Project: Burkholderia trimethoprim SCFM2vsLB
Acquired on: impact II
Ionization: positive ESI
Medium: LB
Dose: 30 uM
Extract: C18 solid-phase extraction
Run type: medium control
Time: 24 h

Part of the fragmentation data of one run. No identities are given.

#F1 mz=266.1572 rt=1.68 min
M/Z  height [%]
72.0804  100
110.0705  6
120.0804  39
166.0862  39

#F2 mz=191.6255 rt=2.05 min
M/Z  height [%]
86.0961  29
110.0709  100

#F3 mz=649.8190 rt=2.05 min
M/Z  height [%]
70.0652  12
169.1340  4
217.1178  34
244.1288  23
291.1452  16
314.1706  57
388.1701  15
649.8186  100

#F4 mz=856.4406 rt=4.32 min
M/Z  height [%]
155.0813  12
186.1238  17
214.1187  7
247.1289  6
256.1285  9
284.1240  100
300.1562  6
369.2135  29
397.2083  56
398.2115  11
468.2840  7
496.2772  14
643.3306  18
856.4411  96

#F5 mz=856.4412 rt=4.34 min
M/Z  height [%]
155.0813  13
186.1233  16
214.1189  8
247.1289  6
256.1289  7
284.1237  100
300.1553  6
369.2134  31
397.2079  58
398.2103  11
468.2820  7
496.2774  14
643.3293  17
856.4401  94

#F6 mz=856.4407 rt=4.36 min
M/Z  height [%]
70.0648  5
155.0810  12
186.1233  16
214.1178  7
247.1280  6
256.1285  8
284.1233  100
300.1555  6
369.2127  29
397.2078  56
398.2106  11
468.2811  7
496.2760  13
643.3292  14
856.4386  77

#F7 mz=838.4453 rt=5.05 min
M/Z  height [%]
70.0652  6
155.0817  15
183.1496  18
217.1341  12
230.1141  45
240.1716  6
245.1291  17
252.1351  22
337.2246  85
338.2277  16
365.2197  65
366.2227  13
399.2040  6
484.2939  5
512.2886  5
581.3483  5
594.3275  26
838.4495  100

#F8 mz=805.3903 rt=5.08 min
M/Z  height [%]
70.0652  12
101.0711  5
126.0553  5
195.1136  7
226.1191  28
229.1555  12
251.1220  23
279.1173  13
313.1519  6
315.1674  6
323.1728  17
333.1786  5
410.2058  8
428.2168  10
430.2315  33
527.2850  94
530.2996  10
805.3948  100

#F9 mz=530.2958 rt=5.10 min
M/Z  height [%]
70.0653  34
120.0812  10
127.0871  45
155.0822  35
229.1556  100
230.1589  12
284.1408  5
302.1511  9
376.2247  8
530.3001  59

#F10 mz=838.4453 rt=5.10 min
M/Z  height [%]
70.0652  6
155.0820  13
183.1497  16
217.1343  11
230.1143  43
240.1717  5
245.1295  16
252.1353  21
337.2249  80
338.2280  14
365.2200  59
366.2229  12
399.2054  5
484.2942  4
512.2896  4
594.3279  20
609.3438  4
838.4506  100

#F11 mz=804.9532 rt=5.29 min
M/Z  height [%]
155.0816  16
229.1551  100
302.1509  9
308.1981  4
376.2245  7
530.2991  91

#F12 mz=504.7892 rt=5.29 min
M/Z  height [%]
70.0652  24
72.0813  5
86.0969  5
197.1286  4
226.1194  16
230.1143  100
325.1883  4
339.2037  6
468.2477  5
